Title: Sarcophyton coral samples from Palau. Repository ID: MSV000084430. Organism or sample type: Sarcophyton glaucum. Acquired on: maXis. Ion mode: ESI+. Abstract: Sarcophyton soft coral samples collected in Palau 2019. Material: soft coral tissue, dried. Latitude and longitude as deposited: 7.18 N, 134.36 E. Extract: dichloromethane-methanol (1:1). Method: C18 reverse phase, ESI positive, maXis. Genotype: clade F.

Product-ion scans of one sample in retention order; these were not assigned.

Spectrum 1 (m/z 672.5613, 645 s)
108.0161[16.4]
334.2993[8.4]
352.3106[100.0]
353.3143[22.2]
416.3128[39.2]
417.3144[9.8]
422.3005[9.7]
604.5338[4.7]
612.5327[8.4]
669.5379[4.8]

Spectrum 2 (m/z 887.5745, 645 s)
531.2378[12.0]
591.2609[100.0]
592.2628[41.4]
608.2661[14.4]
609.2699[51.7]
610.2754[18.7]
869.5627[10.4]
870.5678[9.1]
884.6281[12.5]
887.5747[28.2]

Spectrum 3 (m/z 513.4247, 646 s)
228.2139[1.7]
256.2474[11.9]
257.2486[1.4]
274.2605[1.1]
283.2484[5.5]
284.2480[2.5]
356.3807[2.6]
510.5836[2.0]
511.3987[2.3]
513.4238[100.0]

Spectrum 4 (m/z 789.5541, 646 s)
233.0618[6.8]
279.0721[29.0]
297.0837[25.0]
298.0859[4.8]
353.1530[4.7]
729.5332[9.3]
730.5367[4.7]
786.5916[12.5]
787.6024[6.5]
789.5526[100.0]

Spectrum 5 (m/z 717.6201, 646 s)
108.0153[21.3]
349.1877[20.7]
352.3111[100.0]
353.3133[27.0]
369.3439[7.4]
416.3116[80.1]
417.3151[15.0]
714.5287[14.7]
715.0259[10.4]
715.5384[9.1]

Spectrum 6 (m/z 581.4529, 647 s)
282.2656[16.0]
284.2807[10.0]
323.1860[16.3]
325.2038[17.4]
327.2161[49.5]
546.5227[30.8]
564.5337[30.9]
566.5461[11.0]
579.4379[27.9]
581.4521[100.0]

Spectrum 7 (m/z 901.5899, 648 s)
531.2363[9.3]
563.2645[11.7]
591.2590[100.0]
592.2618[42.1]
622.2801[10.8]
623.2856[30.3]
624.2885[11.5]
869.5610[17.8]
870.5642[12.1]
901.5883[30.9]

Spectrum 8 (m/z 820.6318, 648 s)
146.9556[0.6]
184.0473[0.6]
224.1817[0.8]
635.5306[0.5]
753.5515[1.0]
759.5298[1.0]
760.5362[0.9]
817.6343[0.6]
818.6523[1.8]
820.6320[100.0]

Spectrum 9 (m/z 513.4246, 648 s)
228.2108[3.4]
254.2371[3.2]
256.2462[31.4]
257.2509[7.9]
283.2495[30.8]
284.2538[5.4]
356.3827[7.0]
510.5875[3.5]
511.4021[13.7]
513.4251[100.0]

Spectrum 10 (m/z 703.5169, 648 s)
304.1406[1.8]
322.1525[3.1]
434.2848[2.6]
462.2762[2.1]
479.2564[3.9]
591.3870[15.7]
592.3901[5.5]
700.5552[3.3]
701.5565[2.3]
703.5148[100.0]

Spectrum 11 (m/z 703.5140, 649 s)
286.1299[1.5]
322.1516[1.8]
434.2845[1.6]
462.2819[1.6]
479.2581[4.3]
591.3856[17.5]
592.3882[5.8]
593.3899[1.3]
701.5574[1.3]
703.5143[100.0]

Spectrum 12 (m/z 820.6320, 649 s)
181.0259[0.6]
224.1805[0.6]
348.1367[0.5]
692.6208[0.6]
759.5333[1.0]
760.5396[0.6]
817.5672[0.8]
817.6214[0.7]
818.6489[1.9]
820.6322[100.0]

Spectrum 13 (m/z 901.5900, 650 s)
531.2353[14.1]
565.2428[13.8]
591.2574[100.0]
592.2626[44.6]
607.2481[19.7]
623.2883[29.6]
624.2809[15.0]
625.2654[30.9]
869.5566[17.2]
901.5876[33.4]

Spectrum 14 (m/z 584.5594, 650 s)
264.2530[54.5]
282.2639[100.0]
300.2758[74.1]
318.2894[33.7]
327.2174[96.0]
328.2240[29.0]
566.5477[84.4]
567.5533[50.7]
581.4529[41.3]
582.4589[43.0]

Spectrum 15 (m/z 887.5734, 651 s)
531.2368[12.2]
549.2469[8.3]
559.2322[8.8]
591.2594[100.0]
592.2625[41.2]
608.2617[13.5]
609.2699[44.3]
610.2731[19.1]
869.5625[8.6]
887.5729[20.1]

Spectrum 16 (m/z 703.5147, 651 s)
286.1288[0.7]
322.1536[1.0]
350.1437[0.9]
479.2577[3.7]
480.2632[1.0]
591.3855[17.0]
592.3901[5.2]
593.3907[0.9]
647.4535[1.0]
703.5136[100.0]

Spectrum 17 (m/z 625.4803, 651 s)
279.2147[6.0]
309.2061[100.0]
310.2089[22.1]
369.2322[8.9]
540.0054[9.6]
565.4568[24.1]
566.4610[9.3]
622.0289[80.7]
623.0316[27.1]
625.4810[8.5]

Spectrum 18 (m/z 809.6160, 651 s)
158.9394[0.6]
210.1640[0.9]
527.3510[1.2]
528.3552[0.5]
806.6134[0.7]
807.6019[0.6]
809.6154[100.0]

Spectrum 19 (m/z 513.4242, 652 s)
102.0589[8.2]
256.2483[61.8]
257.2498[6.7]
274.2583[9.2]
283.2482[41.8]
311.2842[9.0]
356.3752[23.6]
357.3762[12.9]
510.5826[7.3]
513.4227[100.0]

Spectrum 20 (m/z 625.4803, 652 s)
279.2145[7.3]
309.2062[100.0]
310.2097[24.5]
369.2303[11.9]
540.0033[6.7]
565.4563[20.1]
566.4618[8.0]
622.0288[39.3]
623.0292[10.3]
625.4816[4.5]

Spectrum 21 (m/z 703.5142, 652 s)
101.0380[0.8]
286.1282[0.8]
462.2715[0.9]
479.2566[4.6]
480.2579[1.2]
591.3856[15.6]
592.3877[4.3]
593.3923[1.0]
701.5538[1.1]
703.5132[100.0]

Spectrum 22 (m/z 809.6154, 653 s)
527.3527[1.1]
806.6234[0.7]
807.6172[0.9]
809.6153[100.0]

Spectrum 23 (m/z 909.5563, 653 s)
537.2249[21.2]
555.2363[18.7]
556.2397[9.7]
581.2173[13.0]
587.2617[14.5]
613.2411[16.4]
631.2518[100.0]
632.2542[38.6]
633.2576[9.6]
909.5553[89.6]

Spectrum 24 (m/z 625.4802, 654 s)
279.2139[5.6]
309.2062[100.0]
310.2095[21.9]
369.2304[10.8]
540.0028[6.6]
565.4582[18.6]
566.4614[8.3]
622.0279[37.9]
623.0337[11.9]
625.4811[3.6]

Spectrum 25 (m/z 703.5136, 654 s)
101.0386[2.3]
334.2994[1.2]
479.2581[2.6]
480.2556[1.4]
591.3854[14.7]
592.3894[6.4]
700.5331[1.6]
701.5342[3.4]
701.5699[3.4]
703.5139[100.0]

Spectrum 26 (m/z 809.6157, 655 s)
210.1656[2.1]
226.9336[0.8]
299.1136[0.6]
527.3516[1.9]
805.6046[0.5]
807.6018[1.2]
809.6156[100.0]

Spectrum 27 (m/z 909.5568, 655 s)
537.2242[24.9]
538.2258[8.0]
555.2334[20.7]
556.2377[8.0]
581.2153[12.7]
587.2621[14.9]
613.2415[19.7]
631.2523[100.0]
632.2574[36.6]
909.5547[80.5]

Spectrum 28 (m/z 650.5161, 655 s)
330.2651[14.8]
331.2693[2.3]
332.2832[4.7]
394.2672[28.4]
395.2705[7.8]
396.2760[2.4]
586.5176[36.7]
587.5208[13.8]
588.5234[2.1]
650.5155[100.0]

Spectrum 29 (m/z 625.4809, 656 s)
308.2811[5.9]
309.2064[18.3]
310.2083[3.8]
477.9856[3.9]
540.0069[13.0]
558.0120[3.7]
565.4607[7.1]
622.0297[100.0]
623.0323[29.1]
625.4813[4.5]

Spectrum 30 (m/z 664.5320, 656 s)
279.1032[4.8]
344.2827[13.6]
345.2839[4.3]
408.2807[23.8]
409.2856[6.9]
422.2978[8.9]
600.5302[30.5]
601.5343[15.9]
662.4850[3.8]
664.5331[100.0]

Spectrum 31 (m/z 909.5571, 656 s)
537.2222[23.7]
555.2352[24.1]
556.2421[8.5]
581.2168[13.1]
587.2634[15.2]
613.2395[17.8]
631.2537[100.0]
632.2558[38.9]
633.2618[9.9]
909.5595[81.2]

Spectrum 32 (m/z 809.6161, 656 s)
128.1156[2.8]
210.1645[3.7]
339.1834[2.2]
583.2474[2.3]
679.6094[2.3]
805.6167[2.2]
806.6160[7.5]
806.6964[3.0]
807.5986[6.0]
809.6136[100.0]

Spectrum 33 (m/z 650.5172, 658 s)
330.2655[12.5]
332.2793[3.0]
348.2736[2.8]
394.2660[24.1]
395.2685[7.9]
586.5171[42.7]
587.5208[19.5]
588.5245[4.2]
647.4438[3.2]
650.5179[100.0]

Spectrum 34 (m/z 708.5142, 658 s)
439.1983[17.0]
495.2621[83.7]
496.2646[30.3]
551.3266[99.8]
552.3325[50.2]
607.3925[100.0]
608.3946[43.8]
663.4558[91.4]
664.4583[41.2]
665.4601[11.4]

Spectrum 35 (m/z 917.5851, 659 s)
552.2700[15.0]
565.2436[13.7]
579.2582[44.7]
580.2642[23.3]
607.2552[27.7]
639.2817[85.7]
640.2851[34.7]
885.5571[42.5]
886.5618[26.9]
917.5847[100.0]

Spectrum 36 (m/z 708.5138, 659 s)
439.1970[13.9]
495.2625[75.7]
496.2663[24.4]
551.3268[93.8]
552.3301[39.6]
607.3904[100.0]
608.3948[44.7]
609.3987[8.8]
663.4553[82.9]
664.4584[41.4]

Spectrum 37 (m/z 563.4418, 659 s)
95.0162[6.0]
133.0740[3.1]
145.0743[3.1]
187.1264[2.4]
307.1907[20.3]
308.1929[7.0]
309.2060[3.2]
560.5212[4.8]
561.4409[2.9]
563.4422[100.0]

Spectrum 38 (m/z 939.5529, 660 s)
574.2395[11.0]
601.2308[100.0]
602.2321[57.3]
603.2297[29.5]
629.2255[37.1]
630.2350[17.5]
631.2162[11.7]
660.2396[18.7]
661.2476[19.1]
939.5598[14.6]

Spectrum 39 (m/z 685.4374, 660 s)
685.4376[100.0]

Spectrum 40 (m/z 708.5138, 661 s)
439.1982[14.7]
495.2623[86.2]
496.2654[27.5]
551.3261[100.0]
552.3302[36.6]
607.3904[90.8]
608.3951[40.7]
609.3973[8.9]
663.4544[76.0]
664.4573[36.2]

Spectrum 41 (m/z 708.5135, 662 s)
439.1978[17.0]
495.2629[88.0]
496.2655[28.2]
551.3268[96.5]
552.3294[39.3]
607.3906[100.0]
608.3941[40.7]
609.3980[9.3]
663.4551[74.5]
664.4573[33.3]

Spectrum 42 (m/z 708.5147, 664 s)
439.1956[14.0]
495.2635[96.2]
496.2667[22.9]
551.3256[93.6]
552.3304[40.3]
607.3919[100.0]
608.3943[34.4]
663.4545[58.2]
664.4597[32.2]
665.4633[11.7]

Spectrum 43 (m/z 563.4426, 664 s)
93.0352[6.7]
121.0711[5.2]
159.0924[4.6]
197.1102[5.3]
282.2690[5.0]
307.1913[14.4]
560.5190[56.4]
561.4430[8.6]
561.5225[18.9]
563.4419[100.0]

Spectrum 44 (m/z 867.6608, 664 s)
158.9374[1.1]
585.4051[1.1]
591.2596[7.7]
592.2661[2.7]
593.2626[0.6]
796.5294[0.7]
865.6299[0.6]
865.7039[0.6]
867.6580[100.0]

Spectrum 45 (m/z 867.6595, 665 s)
158.9384[1.1]
585.3998[0.9]
591.2636[1.7]
592.2632[1.4]
865.6418[0.9]
867.6586[100.0]

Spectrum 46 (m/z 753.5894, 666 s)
431.2504[2.9]
432.2491[2.7]
469.3098[20.6]
497.3411[14.0]
498.3463[3.8]
620.5648[2.9]
621.5474[2.8]
750.6141[2.4]
751.5730[2.4]
753.5900[100.0]

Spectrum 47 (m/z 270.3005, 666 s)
83.0480[2.3]
102.0971[3.0]
184.1822[6.5]
186.1991[27.3]
187.2054[5.5]
226.2352[19.0]
227.2364[2.2]
254.2294[2.2]
268.2485[5.1]
270.3006[100.0]

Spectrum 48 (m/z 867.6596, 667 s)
179.0823[0.6]
563.4534[0.9]
585.4008[1.7]
796.5292[0.7]
797.5312[0.7]
797.6613[0.7]
799.5651[0.7]
865.6361[0.8]
865.7286[1.1]
867.6599[100.0]

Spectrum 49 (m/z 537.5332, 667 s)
281.2808[15.0]
282.2653[100.0]
283.2683[24.3]
284.2709[2.8]
299.2931[22.5]
300.2965[5.6]
537.5315[2.5]

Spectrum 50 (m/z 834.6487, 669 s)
834.6475[100.0]

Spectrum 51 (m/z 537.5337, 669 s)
281.2806[14.3]
282.2643[100.0]
283.2684[27.2]
299.2921[23.0]
300.2978[9.3]
537.5315[2.9]

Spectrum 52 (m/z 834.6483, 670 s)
834.6478[100.0]

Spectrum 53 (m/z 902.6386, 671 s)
834.6487[100.0]
835.6519[63.2]
836.6556[16.8]
837.6565[3.4]
856.6299[4.0]
857.6431[3.0]
899.6808[3.0]

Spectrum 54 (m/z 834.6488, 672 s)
565.4582[0.7]
834.6484[100.0]

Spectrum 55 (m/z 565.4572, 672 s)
133.0701[2.4]
145.0741[2.9]
282.2687[3.0]
307.1877[2.4]
307.2101[2.3]
309.2050[9.9]
311.2231[6.2]
563.3695[2.4]
563.4418[9.7]
565.4559[100.0]

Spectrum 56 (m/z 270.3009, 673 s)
79.0179[2.8]
83.0482[3.4]
102.0941[2.3]
105.0365[5.2]
159.0910[3.0]
186.1996[31.9]
187.2016[7.4]
226.2341[16.2]
227.2369[5.9]
270.3004[100.0]

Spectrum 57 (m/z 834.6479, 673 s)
211.1698[0.6]
226.9343[1.0]
496.3189[0.6]
563.4697[0.9]
565.4512[0.6]
831.5764[0.5]
831.6152[0.9]
831.7464[0.6]
832.5813[0.8]
834.6486[100.0]

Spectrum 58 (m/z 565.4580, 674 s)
226.9318[4.4]
261.1310[4.0]
307.1864[6.5]
309.2061[8.8]
310.3007[4.3]
311.2186[10.6]
312.2270[4.0]
562.5247[6.6]
563.4393[27.3]
565.4573[100.0]

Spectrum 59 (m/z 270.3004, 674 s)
102.0933[4.3]
109.0682[3.0]
133.0737[3.7]
135.0540[4.2]
186.1992[45.4]
187.2009[6.0]
188.2101[3.1]
226.2351[15.8]
230.1260[5.4]
270.3006[100.0]

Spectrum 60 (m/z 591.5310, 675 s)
310.2998[2.6]
331.2521[1.6]
335.2811[24.2]
336.2850[7.3]
337.2597[2.5]
355.1777[1.5]
542.5253[1.5]
588.5426[8.2]
589.4764[5.5]
591.5309[100.0]

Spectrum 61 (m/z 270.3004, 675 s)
97.0664[4.5]
102.0953[5.3]
105.0354[3.5]
184.1838[3.3]
186.2001[50.1]
187.2041[5.8]
226.2343[18.2]
254.2318[3.2]
268.2454[3.2]
270.3010[100.0]

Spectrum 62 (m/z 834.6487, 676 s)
158.9420[1.3]
224.1821[1.5]
226.9342[5.1]
565.4543[2.4]
766.5774[1.2]
831.5752[1.8]
831.6277[2.3]
832.5718[1.4]
832.6505[1.6]
834.6484[100.0]

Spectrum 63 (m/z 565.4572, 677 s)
109.0691[3.8]
119.0545[3.7]
199.1285[3.7]
227.1620[3.6]
264.2505[9.7]
282.2599[4.7]
307.1904[8.0]
309.2054[13.9]
563.4392[21.7]
565.4565[100.0]

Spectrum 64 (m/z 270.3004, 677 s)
69.0316[2.1]
184.1812[2.1]
186.1988[30.5]
187.2023[3.4]
226.2333[14.4]
268.2519[4.5]
270.3005[100.0]

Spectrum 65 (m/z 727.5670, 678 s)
319.1765[71.9]
320.1800[11.8]
349.1898[8.2]
589.5382[2.5]
685.4362[24.4]
686.4393[11.6]
687.4516[2.9]
724.5862[4.8]
725.5843[4.8]
727.5668[100.0]

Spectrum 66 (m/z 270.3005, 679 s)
83.0512[2.6]
102.0966[6.5]
171.0923[2.6]
184.1846[2.8]
186.1988[33.6]
187.2015[2.3]
210.1681[2.4]
213.1326[2.2]
226.2330[16.6]
270.3010[100.0]

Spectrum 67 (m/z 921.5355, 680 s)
625.2222[100.0]
626.2236[36.6]
627.2190[42.1]
628.2249[14.3]
642.2249[13.1]
643.2335[68.8]
644.2340[26.8]
645.2300[23.1]
919.6897[77.5]
921.5350[15.7]

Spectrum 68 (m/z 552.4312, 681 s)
145.0746[21.5]
147.0899[14.6]
157.0740[18.0]
159.0900[14.1]
197.1129[14.6]
205.1376[32.7]
213.1419[16.6]
336.2310[26.3]
472.3656[38.2]
550.6266[100.0]

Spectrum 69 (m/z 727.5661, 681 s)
161.1090[5.8]
319.1747[71.5]
320.1779[9.8]
349.1905[18.4]
350.1860[5.9]
685.4348[41.1]
686.4385[15.8]
724.5778[6.1]
725.5941[6.6]
727.5670[100.0]

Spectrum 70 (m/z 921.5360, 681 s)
625.2213[100.0]
626.2249[39.6]
627.2197[34.8]
628.2204[11.5]
643.2321[39.1]
644.2358[15.9]
645.2303[12.8]
903.5215[9.5]
919.6879[8.7]
921.5370[10.1]

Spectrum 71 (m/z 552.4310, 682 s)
191.1208[8.1]
205.1372[10.1]
296.3158[16.7]
298.3288[6.3]
336.2353[12.2]
356.3745[5.1]
459.3643[5.4]
472.3602[7.9]
534.5871[8.9]
550.6266[100.0]

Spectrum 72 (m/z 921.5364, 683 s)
625.2203[100.0]
626.2237[36.1]
627.2193[35.5]
628.2233[12.6]
642.2253[9.6]
643.2303[35.6]
644.2324[19.6]
645.2286[15.5]
903.5211[11.7]
921.5380[11.0]

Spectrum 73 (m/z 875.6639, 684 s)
533.2523[4.7]
534.2578[4.1]
592.2664[4.1]
593.2722[10.6]
594.2800[13.2]
623.4053[3.4]
871.5778[5.3]
872.5834[24.4]
873.5900[12.3]
875.6644[100.0]

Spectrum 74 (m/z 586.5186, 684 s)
107.0523[91.9]
121.0710[46.6]
147.0898[53.8]
159.0901[64.0]
205.0603[38.1]
300.2962[36.0]
326.2348[41.1]
327.2212[100.0]
583.4581[48.3]
584.4843[87.3]

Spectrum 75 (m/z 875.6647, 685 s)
533.2520[25.3]
534.2568[20.4]
592.2637[12.4]
593.2740[48.2]
594.2781[50.0]
623.4114[11.4]
811.4672[11.1]
872.5801[77.2]
873.5900[43.0]
875.6653[100.0]

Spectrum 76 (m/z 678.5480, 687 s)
331.2555[4.7]
358.2992[12.8]
359.3012[4.1]
422.2998[29.0]
423.3022[8.0]
424.2992[2.8]
614.5482[26.8]
615.5523[11.2]
675.5883[2.6]
678.5476[100.0]

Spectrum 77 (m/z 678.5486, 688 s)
150.0633[1.7]
358.2978[14.4]
359.3005[3.6]
422.2997[33.4]
423.3038[9.6]
424.2986[2.0]
614.5479[28.1]
615.5504[13.2]
616.5548[2.5]
678.5474[100.0]

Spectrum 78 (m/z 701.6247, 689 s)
108.0160[27.6]
226.9330[6.6]
293.2670[2.7]
336.3156[100.0]
337.3185[24.8]
338.3237[3.3]
382.3059[5.4]
400.3160[66.9]
401.3202[18.8]
402.3159[5.0]

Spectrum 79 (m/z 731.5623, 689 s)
226.9332[3.6]
349.1880[89.2]
350.1913[20.5]
351.1901[4.2]
383.3579[3.5]
428.3729[3.9]
603.4582[4.9]
728.6035[6.5]
729.6063[10.8]
731.5622[100.0]

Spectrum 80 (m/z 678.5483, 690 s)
358.2985[13.9]
359.3029[4.0]
360.3138[2.4]
422.2998[33.9]
423.3036[9.0]
424.2989[1.8]
614.5482[30.1]
615.5508[12.9]
616.5533[2.3]
678.5483[100.0]

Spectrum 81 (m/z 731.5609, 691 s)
133.0725[3.9]
349.1886[74.6]
350.1889[18.0]
428.3674[6.3]
603.4437[4.3]
665.5161[8.8]
728.5529[3.8]
728.5986[7.2]
729.5878[7.9]
731.5599[100.0]

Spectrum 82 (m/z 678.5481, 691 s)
136.0453[2.2]
358.2988[14.4]
359.3016[3.6]
360.3123[2.6]
422.3000[37.1]
423.3036[10.3]
424.3004[2.7]
614.5477[30.8]
615.5511[14.1]
678.5479[100.0]

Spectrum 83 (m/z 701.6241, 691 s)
108.0161[28.7]
293.1223[2.7]
318.3057[3.7]
336.3163[100.0]
337.3181[24.5]
338.3192[3.5]
382.3046[8.0]
400.3160[68.1]
401.3200[19.0]
402.3163[6.1]

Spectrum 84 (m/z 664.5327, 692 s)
226.9355[5.4]
344.2839[14.3]
408.2814[31.7]
409.2911[7.4]
600.5355[38.8]
601.5426[15.8]
603.4584[8.2]
661.5358[5.8]
662.5400[6.1]
664.5328[100.0]

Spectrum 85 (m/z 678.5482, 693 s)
136.0455[2.2]
358.2994[14.6]
359.3023[4.0]
422.2998[36.5]
423.3030[9.3]
424.2995[2.2]
614.5486[29.9]
615.5504[14.0]
616.5514[2.4]
678.5480[100.0]

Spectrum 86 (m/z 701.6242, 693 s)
108.0164[30.1]
110.0129[3.0]
293.1245[3.9]
336.3153[100.0]
337.3177[26.7]
382.3058[7.0]
400.3158[70.1]
401.3198[21.0]
402.3183[3.7]
699.5376[3.9]

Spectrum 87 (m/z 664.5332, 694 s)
226.9311[4.4]
344.2816[20.0]
408.2812[22.1]
409.2893[8.5]
600.5289[25.0]
601.5330[18.9]
603.4532[9.7]
661.5372[11.6]
662.5421[9.4]
664.5331[100.0]

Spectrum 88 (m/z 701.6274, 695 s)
108.0165[31.3]
226.9358[8.9]
321.1567[6.7]
336.3160[100.0]
337.3158[24.4]
382.3033[6.6]
400.3174[88.5]
401.3178[16.3]
402.3155[7.8]
699.5009[5.4]

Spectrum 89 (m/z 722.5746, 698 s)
374.2918[12.7]
375.3027[3.7]
438.2954[28.3]
439.2984[6.3]
658.5741[26.3]
659.5762[8.5]
685.4371[7.2]
719.5518[9.2]
720.5618[4.5]
722.5735[100.0]

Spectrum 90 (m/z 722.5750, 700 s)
374.2936[10.4]
375.2998[5.7]
438.2959[28.9]
439.3031[5.2]
440.2969[3.7]
658.5771[27.4]
659.5844[9.9]
685.4359[6.0]
719.5504[8.1]
722.5745[100.0]

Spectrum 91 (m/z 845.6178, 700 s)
251.0739[3.0]
279.0725[8.6]
297.0839[7.6]
673.4710[5.0]
734.5057[3.7]
785.6031[7.0]
786.6022[4.7]
842.6522[12.3]
843.6557[9.0]
845.6179[100.0]

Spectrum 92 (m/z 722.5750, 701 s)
374.2962[10.4]
438.2959[24.4]
439.2985[9.4]
590.5452[4.5]
658.5747[23.5]
659.5800[15.8]
685.4347[6.9]
719.5345[3.1]
720.5705[2.9]
722.5739[100.0]

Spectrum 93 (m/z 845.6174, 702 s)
207.0828[2.9]
279.0721[9.8]
297.0827[7.9]
673.4680[3.5]
733.4854[3.2]
785.5900[5.6]
786.6035[4.3]
842.6573[9.7]
843.6563[7.4]
845.6157[100.0]

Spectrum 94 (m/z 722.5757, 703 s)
224.1797[3.6]
374.2950[13.1]
438.2951[29.4]
439.2989[7.1]
658.5772[22.9]
659.5887[11.0]
685.4402[6.6]
719.5281[4.0]
720.5656[4.3]
722.5744[100.0]

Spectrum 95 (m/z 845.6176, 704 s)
251.0789[2.5]
279.0711[11.3]
280.0720[2.9]
297.0837[9.5]
733.4872[3.5]
785.5942[9.9]
786.5912[2.9]
842.6552[5.4]
843.6716[3.0]
845.6161[100.0]

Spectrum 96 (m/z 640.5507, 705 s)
84.9929[16.3]
95.0524[6.9]
193.1353[5.5]
264.2516[9.7]
285.2660[5.9]
295.1785[10.7]
297.1921[15.5]
637.5417[8.2]
638.5352[41.0]
640.5520[100.0]

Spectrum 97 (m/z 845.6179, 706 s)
235.0766[2.7]
279.0727[18.2]
297.0836[21.4]
298.0832[3.1]
673.4797[5.4]
733.4848[4.3]
785.5961[7.8]
786.6172[2.7]
843.6728[2.8]
845.6152[100.0]

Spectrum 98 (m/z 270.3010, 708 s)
83.0517[3.4]
102.0947[5.0]
184.1819[3.5]
186.1992[37.9]
187.2010[4.0]
226.2340[16.3]
227.2375[4.0]
230.1214[6.6]
268.2497[6.0]
270.3002[100.0]

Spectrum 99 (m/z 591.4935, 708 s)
158.9391[4.7]
262.2414[3.5]
310.3003[3.2]
335.2440[41.7]
336.2488[11.8]
588.5484[20.9]
589.3798[3.0]
589.4351[5.6]
589.5529[8.3]
591.4952[100.0]

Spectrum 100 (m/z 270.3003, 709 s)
83.0500[4.6]
102.0951[5.5]
132.9562[2.0]
184.1830[7.2]
186.1991[36.1]
187.2024[2.3]
226.2340[18.3]
227.2380[4.7]
268.2502[5.0]
270.2996[100.0]
